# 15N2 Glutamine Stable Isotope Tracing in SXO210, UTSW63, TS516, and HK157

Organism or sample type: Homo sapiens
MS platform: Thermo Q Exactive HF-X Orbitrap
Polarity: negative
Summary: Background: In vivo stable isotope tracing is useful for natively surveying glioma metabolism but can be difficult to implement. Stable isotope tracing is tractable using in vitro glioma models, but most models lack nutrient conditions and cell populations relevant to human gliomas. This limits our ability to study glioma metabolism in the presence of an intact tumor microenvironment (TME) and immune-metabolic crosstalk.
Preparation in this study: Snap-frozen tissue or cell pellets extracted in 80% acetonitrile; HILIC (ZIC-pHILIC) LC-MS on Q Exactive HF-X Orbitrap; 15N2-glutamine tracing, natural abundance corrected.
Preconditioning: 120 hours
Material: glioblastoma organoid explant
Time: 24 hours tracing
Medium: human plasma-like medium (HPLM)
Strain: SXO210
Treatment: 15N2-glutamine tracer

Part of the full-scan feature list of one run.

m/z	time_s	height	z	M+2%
765.569	107	2.4e5	-	-
74.025	107	1.6e5	-	-
257.140	107	1.5e5	-	-
231.124	108	3.7e5	-	-
249.113	108	1.6e5	-	-
111.009	108	1.5e5	-	-
701.562	108	1.2e5	-	-
80.965	110	7.0e5	-	-
172.991	110	7.0e5	-	-
761.518	110	6.4e5	-	-
594.380	110	6.1e5	2	-
220.101	110	6.0e5	-	-
581.874	110	3.4e5	-	-
154.064	110	3.1e5	-	-
792.597	110	2.4e5	-	-
856.511	110	1.9e5	-	-
788.601	110	1.7e5	-	-
199.061	110	1.6e5	-	-
803.565	110	1.4e5	-	-
670.519	110	1.4e5	-	-
206.013	111	6.7e5	-	-
762.586	111	4.3e5	-	-
616.472	111	4.3e5	1	-
774.529	111	3.2e5	1	-
642.488	111	3.0e5	-	-
259.119	111	1.8e5	-	-
177.092	112	7.8e5	-	-
285.001	112	3.1e5	-	-
96.009	112	1.8e5	-	-
325.167	112	1.4e5	-	-
185.118	113	5.3e5	-	-
791.593	113	4.7e5	-	-
238.109	113	4.1e5	-	-
785.519	113	2.4e5	-	-
263.114	113	1.9e5	-	-
580.866	113	1.9e5	-	-
197.118	114	2.0e5	-	-
151.040	114	1.4e5	-	-
761.583	115	8.4e5	-	-
764.565	115	3.3e5	-	-
195.079	115	3.1e5	-	-
134.007	115	2.8e5	-	-
630.388	115	2.7e5	-	-
486.380	115	2.6e5	-	-
330.156	115	2.6e5	-	-
351.034	115	1.9e5	-	-
217.108	115	1.7e5	-	-
214.963	115	1.6e5	-	-
243.124	115	1.6e5	-	-
76.971	115	1.6e5	-	-
86.025	115	1.4e5	-	-
343.995	115	1.4e5	-	-
488.360	115	1.3e5	-	-
187.098	116	5.2e5	-	-
141.092	116	3.8e5	-	-
186.031	116	3.3e5	-	-
211.098	116	3.0e5	-	-
457.151	116	2.2e5	-	-
242.140	116	2.0e5	-	-
282.208	118	2.7e5	-	-
267.088	118	2.2e5	-	-
122.025	118	1.5e5	-	-
486.344	118	1.4e5	-	-
117.035	119	7.4e5	-	-
378.141	119	5.6e5	-	-
237.077	119	3.2e5	-	-
171.060	119	3.1e5	-	-
173.082	119	2.2e5	-	-
189.113	119	2.1e5	-	-
227.129	119	2.0e5	-	-
334.090	119	1.7e5	-	-
158.061	119	1.7e5	-	-
187.024	119	1.6e5	-	-
270.208	120	8.0e5	-	-
74.007	120	5.3e5	-	-
163.077	120	4.6e5	-	-
201.113	120	4.5e5	-	-
225.201	120	4.2e5	-	-
175.098	120	3.5e5	-	-
149.905	120	3.3e5	-	-
151.043	120	2.8e5	-	-
125.900	120	2.6e5	-	-
95.917	120	2.3e5	-	-
228.124	120	2.2e5	-	-
229.108	120	2.1e5	-	-
193.048	120	2.0e5	-	-
369.069	120	1.8e5	-	-
267.233	120	1.2e5	-	-
94.975	120	1.2e5	-	-
135.942	121	2.3e5	-	-
168.103	121	1.9e5	-	-
165.069	122	9.6e5	-	-
165.022	122	3.8e5	-	-
484.365	122	2.8e5	-	-
201.150	122	2.6e5	-	-
461.268	122	1.7e5	-	-
292.086	122	1.4e5	-	-
257.103	122	8.6e4	-	-
79.958	123	3.7e5	-	-
208.012	123	2.5e5	-	-
165.016	123	2.3e5	-	-
147.947	123	2.1e5	-	-
173.950	123	2.0e5	-	-
269.103	123	1.8e5	-	-
239.093	123	1.8e5	-	-
277.218	123	1.6e5	-	-
329.191	124	7.9e5	1	-
217.072	124	7.9e5	-	-
215.093	124	4.0e5	-	-
217.145	124	3.5e5	-	-
197.049	124	2.4e5	-	-
391.082	124	1.8e5	-	-
225.113	124	1.7e5	-	-
146.046	124	1.7e5	-	-
297.135	124	1.6e5	-	-
275.165	124	1.6e5	-	-
299.149	124	1.5e5	-	-
155.005	125	4.4e5	-	-
333.207	125	2.9e5	-	-
213.113	125	2.3e5	-	-
168.020	125	1.6e5	-	-
118.993	125	1.5e5	-	-
271.211	125	1.4e5	-	-
460.764	125	1.4e5	-	-
358.188	127	6.4e5	-	-
256.192	127	2.9e5	-	-
117.056	127	1.3e5	-	-
74.025	127	1.3e5	-	-
520.341	127	1.3e5	-	-
141.019	127	1.3e5	-	-
85.004	128	5.4e5	-	-
351.185	128	4.0e5	-	-
458.349	128	2.2e5	-	-
217.574	128	1.7e5	-	-
272.187	128	1.7e5	-	-
271.105	128	1.2e5	-	-
200.002	129	5.4e5	-	-
136.991	129	3.6e5	-	-
84.991	129	1.9e5	-	-
241.108	129	1.5e5	-	-
736.530	129	1.4e5	-	-
188.952	130	6.8e5	-	-
313.100	130	6.5e5	-	-
582.379	130	6.4e5	1	-
437.268	130	4.7e5	-	-
129.058	130	4.6e5	-	-
185.046	130	4.3e5	-	-
155.071	130	4.0e5	-	-
177.056	130	4.0e5	-	-
508.341	130	3.4e5	-	-
492.347	130	3.3e5	-	-
475.265	130	3.0e5	-	-
162.020	130	2.0e5	-	-
163.040	130	1.9e5	-	-
155.036	130	1.6e5	-	-
237.081	130	1.2e5	-	-
580.363	131	7.6e5	-	-
582.342	131	4.9e5	1	-
190.949	131	4.6e5	-	-
154.064	131	3.2e5	-	-
308.154	131	3.1e5	-	-
461.250	131	2.2e5	-	-
181.018	131	1.6e5	-	-
229.145	131	1.4e5	-	-
307.113	132	5.7e5	-	-
459.167	132	4.9e5	-	-
584.358	132	4.2e5	-	-
255.590	132	4.2e5	-	-
462.760	132	3.8e5	-	-
450.258	132	3.8e5	2	-
154.087	132	2.9e5	-	-
320.135	132	2.6e5	-	-
526.295	132	2.4e5	-	-
210.065	132	2.4e5	-	-
167.071	132	2.1e5	-	-
558.333	132	2.0e5	-	-
199.061	132	1.8e5	-	-
379.216	132	1.5e5	-	-
525.283	132	1.5e5	-	-
262.096	133	3.4e5	2	-
464.279	133	3.0e5	-	-
278.126	133	2.3e5	-	-
315.097	133	2.3e5	-	-
532.299	133	2.0e5	-	-
328.641	133	1.9e5	-	-
179.035	133	1.4e5	-	-
121.005	133	1.2e5	-	-
335.223	135	4.6e5	-	-
237.125	135	4.4e5	-	-
506.326	135	4.1e5	1	-
203.129	135	3.2e5	-	-
240.161	135	3.1e5	-	-
325.275	135	2.4e5	-	-
278.153	135	2.2e5	-	-
155.038	135	1.5e5	-	-
258.171	135	1.4e5	-	-
540.331	135	1.4e5	-	-
157.087	136	8.9e5	-	-
225.150	136	5.2e5	-	-
524.279	136	4.7e5	-	-
